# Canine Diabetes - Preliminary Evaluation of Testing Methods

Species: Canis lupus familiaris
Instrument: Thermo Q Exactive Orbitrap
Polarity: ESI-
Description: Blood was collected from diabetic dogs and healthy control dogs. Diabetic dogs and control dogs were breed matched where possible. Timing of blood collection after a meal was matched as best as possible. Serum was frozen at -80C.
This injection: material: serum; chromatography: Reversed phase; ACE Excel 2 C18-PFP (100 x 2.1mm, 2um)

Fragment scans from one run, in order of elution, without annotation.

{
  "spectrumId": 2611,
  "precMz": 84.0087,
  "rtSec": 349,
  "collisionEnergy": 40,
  "Mz": [54.9374, 57.9927, 72.0703],
  "h": [71, 100, 71]
}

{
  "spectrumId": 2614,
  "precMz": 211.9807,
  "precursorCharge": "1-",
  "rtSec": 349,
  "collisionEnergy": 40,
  "Mz": [72.9927, 88.9879, 89.5906, 92.0806, 103.1544],
  "h": [100, 19, 12, 22, 11]
}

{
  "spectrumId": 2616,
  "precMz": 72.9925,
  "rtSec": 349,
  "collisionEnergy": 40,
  "Mz": [72.9925],
  "h": [100]
}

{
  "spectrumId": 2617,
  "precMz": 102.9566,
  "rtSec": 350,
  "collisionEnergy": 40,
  "Mz": [57.0338, 59.0131, 72.9322, 74.9613, 75.0083],
  "h": [3, 100, 2, 2, 2]
}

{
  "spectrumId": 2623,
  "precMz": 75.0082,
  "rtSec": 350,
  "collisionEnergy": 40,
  "Mz": [52.7892, 54.1655, 57.1772, 69.1504, 70.2848, 72.4643, 72.9925, 75.0083],
  "h": [1, 1, 1, 1, 1, 1, 6, 100]
}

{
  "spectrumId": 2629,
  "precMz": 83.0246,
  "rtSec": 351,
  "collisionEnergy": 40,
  "Mz": [58.4513, 63.8449, 79.3388, 81.2255, 83.0246],
  "h": [1, 1, 1, 1, 100]
}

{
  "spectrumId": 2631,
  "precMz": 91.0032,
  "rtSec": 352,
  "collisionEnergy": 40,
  "Mz": [60.9926, 61.9959, 62.9967, 72.9925],
  "h": [69, 38, 100, 41]
}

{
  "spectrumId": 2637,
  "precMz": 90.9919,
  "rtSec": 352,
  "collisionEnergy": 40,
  "Mz": [60.9925, 61.9960, 62.9967, 65.0139, 72.9925, 90.9921],
  "h": [74, 39, 100, 21, 29, 98]
}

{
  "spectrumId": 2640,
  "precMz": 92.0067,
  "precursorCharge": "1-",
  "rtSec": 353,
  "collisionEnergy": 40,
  "Mz": [60.9924, 62.9968, 65.0139, 72.9926],
  "h": [2, 10, 100, 3]
}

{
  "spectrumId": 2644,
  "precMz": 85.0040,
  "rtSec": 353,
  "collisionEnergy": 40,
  "Mz": [57.9928, 85.0039],
  "h": [7, 100]
}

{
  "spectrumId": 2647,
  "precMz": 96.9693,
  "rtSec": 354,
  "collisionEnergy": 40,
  "Mz": [78.9585, 79.9568, 96.9691],
  "h": [100, 1, 17]
}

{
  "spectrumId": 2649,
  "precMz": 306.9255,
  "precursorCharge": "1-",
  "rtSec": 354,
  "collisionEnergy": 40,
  "Mz": [90.9711, 144.9456, 216.9309],
  "h": [30, 100, 15]
}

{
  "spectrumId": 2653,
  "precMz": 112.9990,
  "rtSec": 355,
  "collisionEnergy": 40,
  "Mz": [68.9952, 112.9992],
  "h": [100, 1]
}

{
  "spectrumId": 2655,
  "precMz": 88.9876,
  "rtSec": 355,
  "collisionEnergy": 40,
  "Mz": [60.9924, 88.9876],
  "h": [100, 62]
}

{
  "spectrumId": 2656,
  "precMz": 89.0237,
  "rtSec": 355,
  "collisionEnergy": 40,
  "Mz": [60.9924],
  "h": [100]
}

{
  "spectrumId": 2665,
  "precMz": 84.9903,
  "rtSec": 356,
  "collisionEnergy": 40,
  "Mz": [57.9928],
  "h": [100]
}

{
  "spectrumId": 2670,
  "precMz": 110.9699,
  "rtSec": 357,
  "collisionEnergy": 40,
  "Mz": [66.0346, 70.9849, 85.9864, 110.9699],
  "h": [72, 63, 64, 100]
}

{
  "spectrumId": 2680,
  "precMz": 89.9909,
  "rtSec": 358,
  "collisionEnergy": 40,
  "Mz": [60.9924, 61.9958, 89.9911],
  "h": [100, 4, 4]
}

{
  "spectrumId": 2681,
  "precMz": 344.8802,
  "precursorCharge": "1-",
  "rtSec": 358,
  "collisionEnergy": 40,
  "Mz": [103.9201, 104.9279, 173.0558, 178.1472, 200.9108, 243.0110],
  "h": [100, 70, 50, 54, 76, 49]
}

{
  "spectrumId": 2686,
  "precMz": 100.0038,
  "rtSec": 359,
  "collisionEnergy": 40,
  "Mz": [72.9925, 100.0037],
  "h": [100, 4]
}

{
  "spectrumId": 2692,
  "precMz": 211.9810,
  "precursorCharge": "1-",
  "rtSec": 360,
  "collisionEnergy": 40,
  "Mz": [54.4760, 54.5722, 72.9926, 82.6261, 88.9875, 134.0465, 143.6199, 152.6898, 169.2720, 183.3601],
  "h": [11, 11, 100, 10, 16, 10, 11, 13, 11, 10]
}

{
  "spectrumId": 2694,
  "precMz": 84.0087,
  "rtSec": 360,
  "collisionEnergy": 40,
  "Mz": [58.9289, 60.0564],
  "h": [100, 89]
}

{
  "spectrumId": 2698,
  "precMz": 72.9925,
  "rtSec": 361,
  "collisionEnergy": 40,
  "Mz": [52.0142, 55.9964, 72.9925],
  "h": [1, 1, 100]
}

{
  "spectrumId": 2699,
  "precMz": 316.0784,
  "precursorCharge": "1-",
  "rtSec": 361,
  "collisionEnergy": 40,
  "Mz": [84.0088, 109.0405, 138.0304, 181.1367, 182.0569, 220.9886, 316.0782],
  "h": [38, 23, 23, 16, 18, 16, 100]
}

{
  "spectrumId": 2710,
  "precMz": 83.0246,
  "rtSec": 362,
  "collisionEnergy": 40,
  "Mz": [55.0182, 68.0008, 83.0246],
  "h": [1, 1, 100]
}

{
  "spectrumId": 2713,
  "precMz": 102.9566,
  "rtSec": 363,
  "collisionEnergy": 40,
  "Mz": [57.0338, 58.0294, 59.0131, 74.9617, 74.9969, 75.0083, 84.0088],
  "h": [2, 2, 100, 2, 2, 3, 1]
}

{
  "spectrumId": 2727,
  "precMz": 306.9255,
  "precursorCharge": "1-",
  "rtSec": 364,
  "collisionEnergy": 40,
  "Mz": [90.9710, 106.9665, 144.9456, 216.9303],
  "h": [31, 1, 100, 10]
}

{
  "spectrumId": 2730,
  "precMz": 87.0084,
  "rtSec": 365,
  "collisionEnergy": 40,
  "Mz": [57.1650, 59.0134, 87.0083],
  "h": [3, 4, 100]
}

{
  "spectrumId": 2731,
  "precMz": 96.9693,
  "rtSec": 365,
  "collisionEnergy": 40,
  "Mz": [78.9585, 79.9568, 96.9694],
  "h": [100, 1, 18]
}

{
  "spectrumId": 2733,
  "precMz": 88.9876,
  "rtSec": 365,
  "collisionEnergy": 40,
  "Mz": [60.9925, 88.9876],
  "h": [100, 64]
}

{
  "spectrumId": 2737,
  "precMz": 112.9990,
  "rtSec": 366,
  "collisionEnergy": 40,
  "Mz": [68.9952, 112.9992],
  "h": [100, 1]
}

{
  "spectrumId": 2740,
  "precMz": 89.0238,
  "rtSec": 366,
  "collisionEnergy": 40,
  "Mz": [60.9924],
  "h": [100]
}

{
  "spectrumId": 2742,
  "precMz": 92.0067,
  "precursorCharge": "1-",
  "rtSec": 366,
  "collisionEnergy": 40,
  "Mz": [62.9967, 64.0062, 65.0139, 72.9928],
  "h": [5, 1, 100, 4]
}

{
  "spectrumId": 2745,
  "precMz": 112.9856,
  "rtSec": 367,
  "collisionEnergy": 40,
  "Mz": [68.9952, 112.9855],
  "h": [100, 4]
}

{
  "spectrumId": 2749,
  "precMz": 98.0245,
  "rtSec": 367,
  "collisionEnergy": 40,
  "Mz": [78.9585, 98.0245],
  "h": [100, 22]
}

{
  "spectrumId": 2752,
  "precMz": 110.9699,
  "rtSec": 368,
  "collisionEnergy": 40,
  "Mz": [68.0136, 96.0800, 97.1078],
  "h": [100, 53, 58]
}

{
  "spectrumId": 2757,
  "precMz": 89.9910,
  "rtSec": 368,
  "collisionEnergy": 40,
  "Mz": [60.9924, 61.9959, 89.9911],
  "h": [100, 5, 6]
}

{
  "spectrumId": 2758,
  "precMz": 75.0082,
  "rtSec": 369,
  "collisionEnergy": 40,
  "Mz": [54.9231, 72.9925, 75.0083],
  "h": [1, 5, 100]
}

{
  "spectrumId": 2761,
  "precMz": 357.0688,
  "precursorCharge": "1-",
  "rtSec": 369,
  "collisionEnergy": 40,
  "Mz": [60.9925, 88.9877, 300.6388],
  "h": [20, 100, 1]
}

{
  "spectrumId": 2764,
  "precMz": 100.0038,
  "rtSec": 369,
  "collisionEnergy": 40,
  "Mz": [72.9925, 100.0037],
  "h": [100, 5]
}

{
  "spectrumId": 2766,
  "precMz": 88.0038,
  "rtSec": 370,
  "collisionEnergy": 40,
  "Mz": [50.5311, 52.5037, 60.9924, 63.0551, 63.7247, 76.2892, 77.6430, 79.1389, 88.0034],
  "h": [4, 5, 100, 5, 5, 5, 5, 5, 6]
}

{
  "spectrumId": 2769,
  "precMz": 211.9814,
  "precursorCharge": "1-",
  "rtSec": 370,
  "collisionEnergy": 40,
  "Mz": [65.9957, 72.9927, 88.9879, 121.9864, 128.0359, 207.2446],
  "h": [8, 100, 9, 8, 8, 8]
}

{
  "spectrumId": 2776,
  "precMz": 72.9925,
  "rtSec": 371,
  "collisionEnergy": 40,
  "Mz": [65.0968, 72.9925],
  "h": [1, 100]
}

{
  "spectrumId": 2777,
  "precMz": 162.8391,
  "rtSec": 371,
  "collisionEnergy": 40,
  "Mz": [51.0466, 57.8929, 59.0133, 98.0497, 118.9931, 119.1389, 162.8391],
  "h": [4, 4, 5, 4, 30, 4, 100]
}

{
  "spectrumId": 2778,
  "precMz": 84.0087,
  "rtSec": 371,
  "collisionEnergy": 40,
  "Mz": [68.0922, 84.0087],
  "h": [59, 100]
}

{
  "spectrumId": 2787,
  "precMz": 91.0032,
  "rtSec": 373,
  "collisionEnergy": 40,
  "Mz": [60.9926, 62.9969, 72.9928, 89.0863],
  "h": [97, 100, 83, 41]
}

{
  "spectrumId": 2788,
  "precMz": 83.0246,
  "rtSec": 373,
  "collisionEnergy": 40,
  "Mz": [68.0010, 83.0246],
  "h": [2, 100]
}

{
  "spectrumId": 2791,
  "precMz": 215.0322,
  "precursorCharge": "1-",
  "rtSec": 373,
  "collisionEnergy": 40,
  "Mz": [72.9928, 88.9879, 140.0657, 185.8591],
  "h": [87, 100, 18, 18]
}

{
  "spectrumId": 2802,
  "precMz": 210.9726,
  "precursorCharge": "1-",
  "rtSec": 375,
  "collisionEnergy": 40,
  "Mz": [120.9776, 138.9872, 147.0461, 164.0719, 179.0031],
  "h": [67, 100, 74, 72, 57]
}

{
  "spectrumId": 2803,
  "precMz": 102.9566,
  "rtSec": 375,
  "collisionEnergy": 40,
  "Mz": [58.0291, 59.0132, 61.9875, 74.9969, 75.0085],
  "h": [2, 100, 2, 2, 2]
}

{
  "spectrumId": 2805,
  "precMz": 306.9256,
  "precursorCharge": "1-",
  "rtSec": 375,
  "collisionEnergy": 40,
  "Mz": [90.9711, 106.9665, 144.9457, 216.9307],
  "h": [30, 1, 100, 16]
}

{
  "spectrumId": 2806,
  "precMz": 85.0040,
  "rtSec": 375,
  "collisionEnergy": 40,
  "Mz": [57.9927, 85.0039],
  "h": [7, 100]
}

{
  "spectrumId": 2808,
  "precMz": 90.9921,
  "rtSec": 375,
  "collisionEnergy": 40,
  "Mz": [60.9924, 61.9959, 62.9968, 65.0141, 72.9925, 90.9921],
  "h": [27, 44, 100, 38, 40, 98]
}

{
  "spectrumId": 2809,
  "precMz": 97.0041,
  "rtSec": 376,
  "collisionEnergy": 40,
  "Mz": [78.9585, 79.9570],
  "h": [100, 1]
}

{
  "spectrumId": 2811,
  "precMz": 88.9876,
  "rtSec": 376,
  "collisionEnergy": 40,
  "Mz": [60.9924, 88.9876],
  "h": [100, 75]
}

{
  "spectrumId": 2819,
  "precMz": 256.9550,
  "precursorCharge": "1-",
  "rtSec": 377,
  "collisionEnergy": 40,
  "Mz": [58.5710, 66.6318, 88.9879, 116.5522, 179.2851],
  "h": [67, 75, 100, 76, 71]
}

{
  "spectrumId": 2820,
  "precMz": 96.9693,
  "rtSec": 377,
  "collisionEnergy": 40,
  "Mz": [78.9585, 96.9694],
  "h": [100, 17]
}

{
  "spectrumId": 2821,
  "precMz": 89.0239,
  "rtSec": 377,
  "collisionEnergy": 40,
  "Mz": [60.9924, 89.0241],
  "h": [100, 3]
}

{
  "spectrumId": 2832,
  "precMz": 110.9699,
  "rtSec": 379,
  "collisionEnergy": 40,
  "Mz": [56.9476, 65.9980, 68.0138],
  "h": [50, 97, 100]
}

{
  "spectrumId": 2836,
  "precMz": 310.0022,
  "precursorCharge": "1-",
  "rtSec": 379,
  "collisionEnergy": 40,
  "Mz": [62.0187, 63.2827, 66.3693, 77.6910, 108.6400, 118.4513, 156.7914],
  "h": [87, 100, 90, 93, 87, 76, 100]
}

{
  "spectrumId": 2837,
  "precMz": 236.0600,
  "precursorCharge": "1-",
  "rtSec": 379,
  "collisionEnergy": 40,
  "Mz": [79.9570, 80.9649, 123.9044, 124.0076, 236.0600],
  "h": [41, 12, 11, 58, 100]
}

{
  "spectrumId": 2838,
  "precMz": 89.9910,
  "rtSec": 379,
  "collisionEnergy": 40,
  "Mz": [60.9924, 61.9958, 89.9911],
  "h": [100, 4, 5]
}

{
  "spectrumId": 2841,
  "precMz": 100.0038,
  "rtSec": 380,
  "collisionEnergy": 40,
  "Mz": [72.9925, 100.0037],
  "h": [100, 5]
}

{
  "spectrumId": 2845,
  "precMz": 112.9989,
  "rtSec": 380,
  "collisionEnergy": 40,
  "Mz": [68.9952],
  "h": [100]
}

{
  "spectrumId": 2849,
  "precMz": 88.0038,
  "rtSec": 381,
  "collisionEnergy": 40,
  "Mz": [59.0609, 60.9924, 64.1767, 81.1231, 88.0036],
  "h": [5, 100, 5, 4, 9]
}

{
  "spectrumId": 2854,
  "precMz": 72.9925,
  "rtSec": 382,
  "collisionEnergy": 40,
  "Mz": [50.1856, 72.9925],
  "h": [1, 100]
}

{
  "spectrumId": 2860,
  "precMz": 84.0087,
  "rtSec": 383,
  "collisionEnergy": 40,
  "Mz": [64.0296, 68.0008, 84.0089],
  "h": [81, 100, 85]
}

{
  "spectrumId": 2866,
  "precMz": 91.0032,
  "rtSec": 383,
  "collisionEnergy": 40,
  "Mz": [60.9928, 62.9968, 65.0139, 72.9926],
  "h": [54, 100, 89, 88]
}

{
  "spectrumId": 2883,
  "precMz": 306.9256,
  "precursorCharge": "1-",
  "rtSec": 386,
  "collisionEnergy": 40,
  "Mz": [90.9711, 144.9457, 216.9306, 274.8740],
  "h": [32, 100, 13, 1]
}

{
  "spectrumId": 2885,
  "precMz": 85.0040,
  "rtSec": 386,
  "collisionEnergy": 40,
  "Mz": [57.9928, 85.0039],
  "h": [6, 100]
}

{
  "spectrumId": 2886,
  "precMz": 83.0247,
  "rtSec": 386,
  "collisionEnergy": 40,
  "Mz": [68.0009, 83.0247],
  "h": [2, 100]
}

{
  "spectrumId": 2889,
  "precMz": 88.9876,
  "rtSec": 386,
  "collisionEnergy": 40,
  "Mz": [60.9924, 88.9876],
  "h": [100, 69]
}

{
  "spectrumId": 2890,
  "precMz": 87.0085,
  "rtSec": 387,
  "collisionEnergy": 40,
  "Mz": [59.0133, 87.0083],
  "h": [4, 100]
}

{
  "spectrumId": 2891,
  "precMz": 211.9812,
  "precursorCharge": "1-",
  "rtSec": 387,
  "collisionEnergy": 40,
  "Mz": [72.9927, 85.9419, 130.1249, 162.1785, 195.1802, 201.0812],
  "h": [100, 11, 10, 10, 11, 12]
}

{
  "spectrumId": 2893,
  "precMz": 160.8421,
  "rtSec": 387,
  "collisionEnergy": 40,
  "Mz": [59.0131, 71.0135, 73.0289, 83.0134, 85.0291, 89.0241, 160.8424],
  "h": [3, 3, 5, 4, 2, 100, 14]
}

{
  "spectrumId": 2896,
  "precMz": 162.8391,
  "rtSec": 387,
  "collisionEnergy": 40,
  "Mz": [59.0131, 72.9926, 89.0241, 90.0275, 91.0288, 92.0809, 118.9931, 162.8390],
  "h": [5, 5, 5, 4, 3, 6, 24, 100]
}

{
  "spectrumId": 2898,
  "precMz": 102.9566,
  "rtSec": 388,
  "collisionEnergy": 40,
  "Mz": [57.0340, 59.0132, 72.0106, 74.0245, 74.9614, 75.0083],
  "h": [3, 100, 1, 2, 4, 2]
}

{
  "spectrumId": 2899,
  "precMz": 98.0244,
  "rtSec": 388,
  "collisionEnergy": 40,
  "Mz": [78.9586, 93.0509, 98.0245],
  "h": [100, 1, 22]
}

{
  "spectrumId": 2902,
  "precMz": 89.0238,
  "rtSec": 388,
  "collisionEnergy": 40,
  "Mz": [60.9925, 89.0241],
  "h": [100, 3]
}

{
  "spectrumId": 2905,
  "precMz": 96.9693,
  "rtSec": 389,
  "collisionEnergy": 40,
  "Mz": [78.9585, 79.9568, 96.9694],
  "h": [100, 1, 17]
}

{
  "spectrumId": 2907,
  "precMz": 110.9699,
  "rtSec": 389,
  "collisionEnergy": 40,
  "Mz": [65.9980, 68.0136, 92.0870],
  "h": [58, 100, 38]
}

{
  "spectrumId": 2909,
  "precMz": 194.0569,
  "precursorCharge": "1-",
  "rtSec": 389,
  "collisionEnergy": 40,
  "Mz": [52.6559, 54.4651, 73.8963, 76.2926, 91.4757, 92.1267, 150.9569, 154.7316],
  "h": [82, 75, 100, 80, 85, 81, 85, 89]
}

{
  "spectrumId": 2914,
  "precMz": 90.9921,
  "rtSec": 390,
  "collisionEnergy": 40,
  "Mz": [60.9926, 62.9967, 65.0139, 72.9928, 75.9719],
  "h": [100, 88, 71, 50, 42]
}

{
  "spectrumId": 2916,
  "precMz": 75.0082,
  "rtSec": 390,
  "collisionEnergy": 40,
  "Mz": [72.9923, 75.0083],
  "h": [5, 100]
}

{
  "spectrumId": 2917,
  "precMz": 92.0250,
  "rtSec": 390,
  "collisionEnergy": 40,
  "Mz": [62.9967, 65.0139, 65.9981, 92.0252],
  "h": [1, 100, 1, 14]
}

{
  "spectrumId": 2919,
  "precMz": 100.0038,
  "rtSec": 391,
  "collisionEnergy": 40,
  "Mz": [72.9925, 100.0037],
  "h": [100, 6]
}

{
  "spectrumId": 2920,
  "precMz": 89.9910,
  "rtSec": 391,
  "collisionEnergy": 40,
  "Mz": [60.9924, 61.9958, 89.9912],
  "h": [100, 5, 5]
}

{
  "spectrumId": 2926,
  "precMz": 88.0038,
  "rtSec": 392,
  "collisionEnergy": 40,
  "Mz": [51.1997, 60.9925, 61.9498, 86.4923, 88.0036],
  "h": [6, 100, 5, 5, 10]
}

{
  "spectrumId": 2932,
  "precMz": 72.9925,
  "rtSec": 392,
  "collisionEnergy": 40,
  "Mz": [72.9926],
  "h": [100]
}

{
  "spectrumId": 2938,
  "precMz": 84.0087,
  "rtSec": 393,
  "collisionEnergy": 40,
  "Mz": [55.7392, 61.4311, 61.8579, 73.6721, 77.4554],
  "h": [96, 92, 89, 100, 86]
}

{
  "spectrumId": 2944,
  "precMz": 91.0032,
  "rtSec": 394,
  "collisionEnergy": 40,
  "Mz": [60.9926, 62.9968, 63.8950, 65.0139, 76.9805],
  "h": [85, 100, 56, 90, 48]
}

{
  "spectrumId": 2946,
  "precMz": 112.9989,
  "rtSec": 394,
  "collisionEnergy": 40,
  "Mz": [68.9952, 84.9904, 112.9992],
  "h": [100, 1, 1]
}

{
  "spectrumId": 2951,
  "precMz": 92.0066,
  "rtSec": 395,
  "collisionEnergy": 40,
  "Mz": [62.9967, 64.0062, 65.0139],
  "h": [3, 1, 100]
}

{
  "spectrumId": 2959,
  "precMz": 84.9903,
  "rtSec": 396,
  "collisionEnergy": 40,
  "Mz": [57.9928],
  "h": [100]
}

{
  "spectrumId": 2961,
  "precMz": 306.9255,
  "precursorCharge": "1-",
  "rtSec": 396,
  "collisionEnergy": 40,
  "Mz": [90.9712, 102.9571, 129.1178, 143.8896, 144.9456, 216.9310, 253.8678, 306.9229],
  "h": [29, 1, 1, 1, 100, 12, 1, 1]
}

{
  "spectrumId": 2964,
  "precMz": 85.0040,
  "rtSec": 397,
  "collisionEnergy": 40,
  "Mz": [57.9927, 85.0039],
  "h": [5, 100]
}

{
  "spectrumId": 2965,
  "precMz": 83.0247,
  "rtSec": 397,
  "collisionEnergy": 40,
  "Mz": [68.0010, 83.0246],
  "h": [1, 100]
}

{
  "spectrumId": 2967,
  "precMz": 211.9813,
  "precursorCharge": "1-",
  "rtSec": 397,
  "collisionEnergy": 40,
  "Mz": [72.9925, 88.9882, 107.0139, 137.1674],
  "h": [100, 15, 16, 13]
}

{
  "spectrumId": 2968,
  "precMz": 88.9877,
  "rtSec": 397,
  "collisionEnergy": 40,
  "Mz": [60.9924, 88.9876],
  "h": [100, 66]
}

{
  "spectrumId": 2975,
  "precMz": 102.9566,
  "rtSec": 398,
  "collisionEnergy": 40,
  "Mz": [58.0292, 59.0132, 72.9866, 74.9613, 75.0083],
  "h": [2, 100, 2, 9, 3]
}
